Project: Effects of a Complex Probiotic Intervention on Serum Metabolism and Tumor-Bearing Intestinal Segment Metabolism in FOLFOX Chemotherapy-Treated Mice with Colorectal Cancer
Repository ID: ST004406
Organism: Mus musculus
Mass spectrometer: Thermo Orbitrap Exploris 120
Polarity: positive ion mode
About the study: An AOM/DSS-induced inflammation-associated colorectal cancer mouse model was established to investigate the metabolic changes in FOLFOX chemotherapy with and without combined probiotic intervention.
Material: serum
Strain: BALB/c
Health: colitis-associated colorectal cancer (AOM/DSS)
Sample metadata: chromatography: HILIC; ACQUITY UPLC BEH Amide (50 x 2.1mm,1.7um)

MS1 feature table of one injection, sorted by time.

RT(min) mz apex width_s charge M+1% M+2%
1.87 1045.627 1.3e6 4 1 92 -
1.87 961.660 1.1e6 5 - - -
1.87 983.644 9.3e5 2 - - -
1.87 594.309 9.0e5 3 - - -
1.87 786.981 7.3e5 3 - - -
1.87 598.387 7.1e5 3 - - -
1.87 130.086 7.1e5 5 - - -
1.87 618.308 6.2e5 3 - - -
1.87 128.082 6.1e5 15 - - -
1.87 548.311 5.2e5 5 - - -
1.87 127.031 5.1e5 3 - - -
1.87 1035.652 4.9e5 3 - - -
1.87 114.091 4.6e5 13 - - -
1.88 997.625 2.7e6 3 1 57 -
1.88 1013.654 2.7e6 3 1 76 -
1.88 478.327 2.6e6 4 1 37 -
1.88 497.390 2.0e6 3 - - -
1.88 110.298 1.5e6 3 - - -
1.88 184.077 9.8e5 5 - - -
1.88 959.647 9.3e5 3 - - -
1.88 1050.664 9.3e5 4 1 89 -
1.88 115.631 9.2e5 4 - - -
1.88 594.485 8.6e5 4 - - -
1.88 124.086 8.6e5 3 - - -
1.88 497.282 7.8e5 3 - - -
1.88 576.401 6.6e5 3 - - -
1.88 509.344 5.4e5 5 - - -
1.89 140.002 2.8e6 11 - - -
1.89 1057.718 2.0e6 5 1 69 -
1.89 118.186 1.8e6 3 - - -
1.89 795.429 1.7e6 3 - - -
1.89 1119.734 1.4e6 3 - - -
1.89 1061.657 1.4e6 5 - - -
1.89 574.385 1.3e6 3 - - -
1.89 933.629 1.1e6 3 - - -
1.89 745.587 1.0e6 4 - - -
1.89 596.371 8.4e5 3 - - -
1.89 86.096 6.3e5 11 - - -
1.89 200.996 5.3e5 8 - - -
1.89 185.077 4.0e5 7 - - -
1.91 592.471 2.1e6 4 1 36 -
1.91 1025.655 2.0e6 2 - - -
1.91 771.427 1.7e6 3 - - -
1.91 1105.719 1.5e6 3 - - -
1.91 113.412 1.4e6 3 - - -
1.91 1096.735 1.3e6 3 - - -
1.91 1117.718 1.3e6 3 - - -
1.91 462.298 8.6e5 3 - - -
1.91 120.853 8.5e5 3 - - -
1.91 382.259 8.4e5 3 - - -
1.91 341.304 6.2e5 3 - - -
1.91 98.975 5.9e5 9 - - -
1.91 120.964 4.3e5 3 - - -
1.92 751.462 2.1e6 6 1 46 -
1.92 118.746 1.9e6 3 - - -
1.92 1001.656 9.5e5 5 - - -
1.92 962.664 6.7e5 5 - - -
1.92 1077.688 6.0e5 7 - - -
1.92 130.159 3.6e5 14 - - -
1.93 116.527 2.9e6 3 - - -
1.93 717.552 2.2e6 4 1 59 -
1.93 705.553 1.7e6 3 - - -
1.93 1059.732 1.7e6 3 - - -
1.93 582.424 1.6e6 3 - - -
1.93 468.310 1.6e6 3 - - -
1.93 564.440 1.3e6 3 - - -
1.93 316.248 8.2e5 3 - - -
1.93 133.553 6.8e5 3 - - -
1.94 909.547 2.8e6 3 - - -
1.94 100.622 2.5e6 3 - - -
1.94 116.192 2.3e6 3 - - -
1.94 925.519 1.7e6 3 - - -
1.94 131.094 1.6e6 4 - - -
1.94 314.232 9.4e5 3 - - -
1.94 100.733 5.7e5 4 - - -
1.95 1053.687 1.7e6 3 1 61 -
1.96 116.079 2.3e6 2 - - -
1.96 113.412 1.5e6 4 - - -
1.97 521.383 2.2e6 3 - - -
1.97 115.631 1.9e6 3 - - -
1.97 1011.635 1.3e6 4 - - -
1.98 479.332 2.8e6 3 - - -
1.98 496.050 2.4e6 4 - - -
1.98 104.107 2.2e6 6 - - -
1.98 113.076 2.0e6 4 - - -
1.98 127.031 1.4e6 3 - - -
1.98 130.086 1.3e6 5 - - -
1.98 1053.627 1.2e6 3 - - -
1.98 86.096 7.5e5 3 - - -
1.99 601.516 2.8e6 5 - - -
1.99 124.086 2.1e6 4 - - -
1.99 861.548 2.0e6 3 - - -
2.00 594.308 2.3e6 3 - - -
2.00 866.577 2.2e6 3 - - -
2.00 506.325 2.0e6 2 - - -
2.00 515.312 1.9e6 3 2 69 -
2.00 1029.627 1.5e6 3 - - -
2.00 124.210 1.5e6 3 - - -
2.00 507.325 1.1e6 3 - - -
2.00 1015.161 1.1e6 3 - - -
2.02 554.391 2.9e6 4 1 28 -
2.02 1001.651 2.9e6 3 1 91 -
2.02 857.514 7.6e5 2 - - -
2.03 995.609 2.1e6 3 - - -
2.03 532.280 1.3e6 3 - - -
2.03 226.159 3.5e5 49 - - -
2.04 516.249 2.8e6 3 1 28 -
2.04 949.624 2.6e6 3 - - -
2.04 138.055 2.1e6 4 - - -
2.04 582.320 2.1e6 3 1 39 -
2.04 492.309 1.7e6 3 - - -
2.04 812.542 1.4e6 5 1 65 19
2.04 460.281 1.2e6 2 - - -
2.04 416.337 1.0e6 3 - - -
2.04 704.577 1.0e6 5 1 29 -
2.04 574.316 9.5e5 3 - - -
2.04 377.146 6.2e5 3 - - -
2.05 758.569 2.7e6 8 1 44 -
2.05 492.249 2.3e6 3 1 24 -
2.05 540.366 2.2e6 3 1 30 -
2.05 490.291 1.6e6 3 - - -
2.05 533.325 1.5e6 3 - - -
2.05 506.264 1.4e6 3 - - -
2.05 436.282 1.1e6 3 - - -
2.05 562.325 9.9e5 4 - - -
2.05 782.570 7.8e5 7 1 53 -
2.05 787.604 7.2e5 7 1 43 -
2.05 170.117 6.9e5 3 - - -
2.05 414.322 6.1e5 3 - - -
2.05 313.273 6.1e5 3 - - -
2.05 88.076 4.4e5 33 - - -
2.05 784.583 4.2e5 7 1 41 -
2.05 279.159 4.1e5 75 - - -
2.05 522.258 3.7e5 2 - - -
2.05 466.294 2.7e5 3 - - -
2.05 598.318 2.5e5 3 - - -
2.05 128.071 2.3e5 34 - - -
2.05 834.525 2.2e5 4 - - -
2.05 129.102 2.2e5 14 - - -
2.05 342.336 2.2e5 4 - - -
2.05 550.385 2.1e5 3 - - -
2.05 614.485 1.9e5 8 - - -
2.05 205.086 1.3e5 34 - - -
2.06 584.371 2.4e6 3 1 33 -
2.06 466.329 1.2e6 3 1 24 -
2.06 538.386 7.9e5 5 1 27 -
2.06 452.277 7.3e5 3 - - -
2.06 171.149 6.1e5 37 - - -
2.06 562.349 5.9e5 3 - - -
2.06 412.306 5.7e5 3 - - -
2.06 498.258 5.3e5 3 - - -
2.06 326.196 5.3e5 3 - - -
2.06 514.230 4.9e5 3 - - -
2.06 810.600 4.8e5 8 - - -
2.06 219.076 4.3e5 7 - - -
2.06 806.569 4.3e5 7 1 52 -
2.06 248.168 4.0e5 2 - - -
2.06 788.545 3.6e5 4 - - -
2.06 566.323 3.4e5 5 - - -
2.06 188.128 3.3e5 3 - - -
2.06 130.065 3.3e5 16 - - -
2.06 925.520 3.2e5 4 1 53 -
2.06 790.557 3.1e5 3 - - -
2.06 632.313 2.7e5 3 - - -
2.06 811.669 2.7e5 3 - - -
2.06 808.513 2.5e5 3 - - -
2.06 130.159 2.3e5 28 - - -
2.06 72.081 2.1e5 34 - - -
2.06 300.217 1.9e5 3 - - -
2.06 734.571 1.8e5 5 - - -
2.06 910.549 1.6e5 5 - - -
2.06 570.349 1.6e5 3 - - -
2.06 196.097 1.6e5 3 - - -
2.06 188.023 1.3e5 5 - - -
2.07 288.217 1.7e6 3 1 18 -
2.07 85.076 1.1e6 16 - - -
2.07 315.134 7.6e5 4 - - -
2.07 171.092 7.3e5 16 - - -
2.07 100.039 4.5e5 18 - - -
2.07 149.023 4.3e5 76 - - -
2.07 203.081 4.2e5 9 - - -
2.07 159.076 4.1e5 9 - - -
2.07 588.366 3.9e5 4 - - -
2.07 211.039 3.6e5 7 - - -
2.07 381.253 2.8e5 4 - - -
2.07 275.142 2.8e5 3 - - -
2.07 99.055 2.8e5 22 - - -
2.07 440.278 2.7e5 3 - - -
2.07 163.050 2.4e5 33 - - -
2.07 434.199 2.3e5 3 - - -
2.07 162.066 2.1e5 16 - - -
2.07 111.092 1.8e5 35 - - -
2.07 479.230 1.4e5 5 - - -
2.07 371.151 9.9e4 3 - - -
2.08 169.076 2.1e6 17 1 13 -
2.08 118.032 1.6e6 15 - - -
2.08 358.259 7.1e5 3 - - -
2.08 452.313 7.1e5 3 1 28 -
2.08 114.066 6.2e5 35 - - -
2.08 462.335 4.3e5 3 - - -
